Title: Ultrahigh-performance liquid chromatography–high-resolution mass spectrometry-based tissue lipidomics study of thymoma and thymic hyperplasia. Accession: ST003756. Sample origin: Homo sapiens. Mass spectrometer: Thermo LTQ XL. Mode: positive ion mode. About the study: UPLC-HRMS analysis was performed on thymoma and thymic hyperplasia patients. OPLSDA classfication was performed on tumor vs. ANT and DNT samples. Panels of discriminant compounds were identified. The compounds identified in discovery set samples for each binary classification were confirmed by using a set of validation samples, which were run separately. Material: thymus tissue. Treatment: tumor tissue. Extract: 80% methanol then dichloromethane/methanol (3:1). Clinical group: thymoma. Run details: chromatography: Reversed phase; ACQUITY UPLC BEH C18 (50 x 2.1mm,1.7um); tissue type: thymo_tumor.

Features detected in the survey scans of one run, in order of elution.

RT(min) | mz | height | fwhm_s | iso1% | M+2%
6.34 | 782.279 | 2.6e4 | 5 | 136 | -
6.34 | 195.770 | 2.6e4 | 9 | - | -
6.34 | 732.661 | 2.6e4 | 22 | - | -
6.34 | 173.795 | 2.0e4 | 5 | - | -
6.34 | 782.876 | 2.0e4 | 9 | 85 | -
6.34 | 173.906 | 1.7e4 | 8 | - | -
6.34 | 241.566 | 1.2e4 | 26 | - | -
6.34 | 786.125 | 9.3e3 | 7 | - | -
6.35 | 195.645 | 6.8e4 | 14 | - | -
6.35 | 783.641 | 6.5e4 | 11 | 35 | -
6.35 | 783.679 | 4.5e4 | 11 | - | -
6.35 | 782.336 | 2.8e4 | 7 | 190 | -
6.35 | 782.362 | 2.6e4 | 14 | 185 | -
6.35 | 722.513 | 2.5e4 | 10 | - | -
6.35 | 782.304 | 2.4e4 | 11 | 92 | -
6.35 | 782.833 | 2.3e4 | 11 | 57 | -
6.35 | 782.296 | 2.3e4 | 10 | 99 | -
6.35 | 782.270 | 2.1e4 | 6 | - | -
6.35 | 782.239 | 2.0e4 | 7 | - | -
6.35 | 783.205 | 1.3e4 | 8 | - | -
6.35 | 788.968 | 1.2e4 | 10 | - | -
6.35 | 776.255 | 1.1e4 | 12 | - | -
6.35 | 283.548 | 9.4e3 | 18 | - | -
6.37 | 783.528 | 5.7e4 | 10 | - | -
6.37 | 782.394 | 3.8e4 | 10 | 94 | -
6.37 | 792.542 | 2.8e4 | 16 | - | -
6.37 | 782.320 | 2.2e4 | 9 | 102 | -
6.37 | 782.918 | 2.0e4 | 8 | - | -
6.37 | 782.251 | 1.9e4 | 7 | - | -
6.37 | 762.047 | 1.5e4 | 10 | - | -
6.37 | 801.541 | 1.4e4 | 6 | 82 | -
6.38 | 782.478 | 5.4e4 | 12 | 63 | -
6.38 | 808.528 | 3.7e4 | 14 | 46 | -
6.38 | 782.353 | 2.7e4 | 9 | 81 | -
6.38 | 782.896 | 2.3e4 | 6 | 64 | -
6.38 | 733.507 | 2.0e4 | 9 | - | -
6.38 | 782.287 | 2.0e4 | 7 | - | -
6.38 | 782.907 | 1.5e4 | 7 | - | -
6.38 | 794.063 | 1.2e4 | 10 | 74 | -
6.40 | 782.468 | 6.6e4 | 8 | - | -
6.40 | 198.186 | 5.4e4 | 4 | - | -
6.40 | 782.713 | 4.1e4 | 8 | 57 | -
6.40 | 821.526 | 2.0e4 | 13 | - | -
6.40 | 198.102 | 1.3e4 | 24 | - | -
6.40 | 899.541 | 1.3e4 | 11 | - | -
6.40 | 198.857 | 1.2e4 | 10 | - | -
6.40 | 294.577 | 1.1e4 | 19 | - | -
6.41 | 200.058 | 3.9e4 | 11 | - | -
6.41 | 808.659 | 3.7e4 | 13 | - | -
6.41 | 904.592 | 3.0e4 | 4 | - | -
6.41 | 782.809 | 2.7e4 | 8 | - | -
6.41 | 808.460 | 2.5e4 | 9 | - | -
6.41 | 808.489 | 2.5e4 | 13 | - | -
6.41 | 800.215 | 2.4e4 | 22 | - | -
6.41 | 966.252 | 2.2e4 | 26 | - | -
6.41 | 814.548 | 1.5e4 | 5 | - | -
6.41 | 755.555 | 1.5e4 | 11 | - | -
6.41 | 759.537 | 1.5e4 | 5 | - | -
6.41 | 732.681 | 1.5e4 | 18 | - | -
6.41 | 618.400 | 1.5e4 | 14 | - | -
6.41 | 410.761 | 1.3e4 | 9 | - | -
6.41 | 315.512 | 1.3e4 | 14 | - | -
6.41 | 198.264 | 1.2e4 | 14 | - | -
6.41 | 797.587 | 9.3e3 | 7 | - | -
6.43 | 809.620 | 6.7e4 | 13 | - | -
6.43 | 429.446 | 2.7e4 | 14 | - | -
6.43 | 808.682 | 2.2e4 | 5 | - | -
6.44 | 760.595 | 2.4e4 | 9 | - | -
6.44 | 762.547 | 1.5e4 | 5 | - | -
6.44 | 732.671 | 1.4e4 | 7 | - | -
6.46 | 733.532 | 4.4e4 | 11 | - | -
6.46 | 830.565 | 4.3e4 | 9 | 54 | -
6.46 | 790.592 | 3.4e4 | 6 | - | -
6.46 | 202.149 | 3.0e4 | 12 | - | -
6.46 | 904.589 | 2.6e4 | 11 | 82 | -
6.46 | 202.400 | 1.5e4 | 12 | - | -
6.46 | 125.107 | 1.0e4 | 12 | - | -
6.47 | 783.539 | 5.2e4 | 9 | - | -
6.47 | 732.599 | 4.1e4 | 11 | - | -
6.47 | 928.589 | 3.8e4 | 11 | 76 | -
6.47 | 703.502 | 2.8e4 | 8 | - | -
6.47 | 884.615 | 2.1e4 | 12 | 66 | -
6.47 | 726.560 | 1.7e4 | 13 | - | -
6.47 | 846.539 | 1.4e4 | 13 | - | -
6.47 | 200.062 | 1.4e4 | 4 | - | -
6.47 | 752.560 | 1.4e4 | 4 | - | -
6.47 | 304.300 | 1.2e4 | 11 | - | -
6.47 | 283.839 | 1.1e4 | 13 | - | -
6.47 | 768.059 | 9.7e3 | 7 | - | -
6.47 | 382.332 | 8.5e3 | 9 | - | -
6.49 | 808.633 | 6.2e4 | 13 | 74 | -
6.49 | 808.644 | 3.2e4 | 13 | - | -
6.49 | 808.518 | 3.1e4 | 13 | 58 | -
6.49 | 808.688 | 2.7e4 | 12 | - | -
6.49 | 732.461 | 2.1e4 | 7 | - | -
6.49 | 703.446 | 1.5e4 | 9 | - | -
6.49 | 732.701 | 1.4e4 | 11 | - | -
6.49 | 741.531 | 1.3e4 | 9 | - | -
6.50 | 429.404 | 3.1e4 | 9 | - | -
6.50 | 812.613 | 3.1e4 | 8 | 47 | -
